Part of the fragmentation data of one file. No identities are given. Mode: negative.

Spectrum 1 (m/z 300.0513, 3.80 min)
strong (>30%): 300.0514

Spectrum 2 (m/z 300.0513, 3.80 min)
strong (>30%): 300.0514
medium (5-30%): 118.0510

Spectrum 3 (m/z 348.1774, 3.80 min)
strong (>30%): 61.9884
medium (5-30%): 202.0788 285.1818

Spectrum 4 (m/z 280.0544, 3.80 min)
strong (>30%): 279.0511
medium (5-30%): 280.0544

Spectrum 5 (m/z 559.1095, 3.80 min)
strong (>30%): 559.1095

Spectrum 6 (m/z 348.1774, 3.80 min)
strong (>30%): 61.9885
medium (5-30%): 202.0788 285.1822

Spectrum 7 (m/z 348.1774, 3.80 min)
strong (>30%): 61.9884
medium (5-30%): 202.0788 285.1824

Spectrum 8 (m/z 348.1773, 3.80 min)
strong (>30%): 61.9884
medium (5-30%): 202.0788 285.1819

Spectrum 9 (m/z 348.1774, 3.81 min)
strong (>30%): 61.9885
medium (5-30%): 202.0788 285.1823

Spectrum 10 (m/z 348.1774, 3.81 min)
strong (>30%): 61.9885
medium (5-30%): 202.0788 285.1819

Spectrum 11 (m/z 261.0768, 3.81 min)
strong (>30%): 261.0768

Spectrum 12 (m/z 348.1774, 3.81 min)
strong (>30%): 61.9884
medium (5-30%): 202.0788
weak (<5%): 285.1822

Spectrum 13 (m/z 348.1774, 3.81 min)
strong (>30%): 61.9884
medium (5-30%): 202.0788
weak (<5%): 285.1817

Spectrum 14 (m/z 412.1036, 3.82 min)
strong (>30%): 412.1046
medium (5-30%): 288.0520 289.0599
weak (<5%): 202.0788 260.0571

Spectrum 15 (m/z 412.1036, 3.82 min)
strong (>30%): 412.1041
medium (5-30%): 202.0788 288.0515 289.0599
weak (<5%): 260.0568

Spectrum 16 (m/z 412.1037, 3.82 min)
strong (>30%): 412.1040
medium (5-30%): 288.0516 289.0593
weak (<5%): 202.0788 260.0568

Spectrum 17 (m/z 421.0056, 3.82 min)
strong (>30%): 421.0058
medium (5-30%): 341.0486

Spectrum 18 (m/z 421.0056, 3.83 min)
strong (>30%): 421.0060
medium (5-30%): 341.0488

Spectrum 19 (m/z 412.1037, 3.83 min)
strong (>30%): 412.1037

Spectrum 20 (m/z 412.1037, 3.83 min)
strong (>30%): 412.1042

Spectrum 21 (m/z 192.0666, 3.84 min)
strong (>30%): 192.0666

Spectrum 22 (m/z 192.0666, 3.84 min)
strong (>30%): 136.0406 192.0667

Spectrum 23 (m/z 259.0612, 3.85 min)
strong (>30%): 259.0612

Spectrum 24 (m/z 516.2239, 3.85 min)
strong (>30%): 516.2239

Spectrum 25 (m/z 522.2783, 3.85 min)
strong (>30%): 459.2824 522.2783
medium (5-30%): 460.2857

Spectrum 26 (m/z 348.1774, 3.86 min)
strong (>30%): 61.9884
medium (5-30%): 202.0788 285.1821

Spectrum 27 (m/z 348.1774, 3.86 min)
strong (>30%): 61.9884
medium (5-30%): 202.0788 285.1821

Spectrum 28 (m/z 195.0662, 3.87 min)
strong (>30%): 151.0766 195.0664

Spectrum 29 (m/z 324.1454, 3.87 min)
strong (>30%): 324.1454

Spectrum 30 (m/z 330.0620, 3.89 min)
strong (>30%): 330.0620

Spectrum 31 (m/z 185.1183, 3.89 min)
strong (>30%): 185.1183

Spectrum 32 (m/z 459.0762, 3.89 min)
strong (>30%): 458.0729
medium (5-30%): 459.0762

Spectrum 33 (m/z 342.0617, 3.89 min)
strong (>30%): 342.0616

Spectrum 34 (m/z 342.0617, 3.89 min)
strong (>30%): 300.0515 342.0623
weak (<5%): 202.0788 314.0309

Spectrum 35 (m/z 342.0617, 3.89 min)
strong (>30%): 300.0513 342.0615

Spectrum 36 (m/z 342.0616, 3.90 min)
strong (>30%): 300.0516 342.0620
weak (<5%): 202.0788

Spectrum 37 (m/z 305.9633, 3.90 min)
strong (>30%): 305.9633

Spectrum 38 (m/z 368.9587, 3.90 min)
strong (>30%): 368.9587

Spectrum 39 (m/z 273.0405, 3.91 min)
strong (>30%): 273.0407
weak (<5%): 202.0788

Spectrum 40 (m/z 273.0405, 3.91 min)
strong (>30%): 273.0405

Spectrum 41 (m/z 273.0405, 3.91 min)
strong (>30%): 273.0407
weak (<5%): 202.0788

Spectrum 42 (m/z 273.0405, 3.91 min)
strong (>30%): 273.0408
weak (<5%): 202.0788

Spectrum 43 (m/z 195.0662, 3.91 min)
strong (>30%): 195.0662

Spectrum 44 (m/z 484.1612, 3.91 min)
strong (>30%): 484.1614

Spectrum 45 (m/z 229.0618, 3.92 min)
strong (>30%): 229.0618

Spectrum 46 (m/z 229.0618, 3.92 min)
strong (>30%): 185.0720
medium (5-30%): 202.0788 229.0628

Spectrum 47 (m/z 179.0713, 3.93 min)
strong (>30%): 179.0714

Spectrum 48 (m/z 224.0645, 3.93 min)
strong (>30%): 223.0612
medium (5-30%): 224.0645

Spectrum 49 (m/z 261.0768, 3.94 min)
strong (>30%): 261.0768

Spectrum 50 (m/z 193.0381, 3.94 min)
strong (>30%): 193.0381
medium (5-30%): 191.0351

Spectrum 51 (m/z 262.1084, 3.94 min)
strong (>30%): 262.1085

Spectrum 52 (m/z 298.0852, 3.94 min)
strong (>30%): 298.0852

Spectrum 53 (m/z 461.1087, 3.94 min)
strong (>30%): 461.1090

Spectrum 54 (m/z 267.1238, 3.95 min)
strong (>30%): 267.1239

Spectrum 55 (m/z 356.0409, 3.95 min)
strong (>30%): 356.0410

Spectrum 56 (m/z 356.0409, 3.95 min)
strong (>30%): 314.0305 356.0409
weak (<5%): 202.0788 270.0408

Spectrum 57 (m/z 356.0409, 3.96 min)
strong (>30%): 314.0308 356.0412
weak (<5%): 270.0407

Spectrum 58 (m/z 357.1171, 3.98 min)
strong (>30%): 356.1137
medium (5-30%): 357.1171

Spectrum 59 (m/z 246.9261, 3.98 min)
strong (>30%): 246.9261
medium (5-30%): 245.9231

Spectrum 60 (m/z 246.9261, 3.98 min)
strong (>30%): 126.9052 246.9264
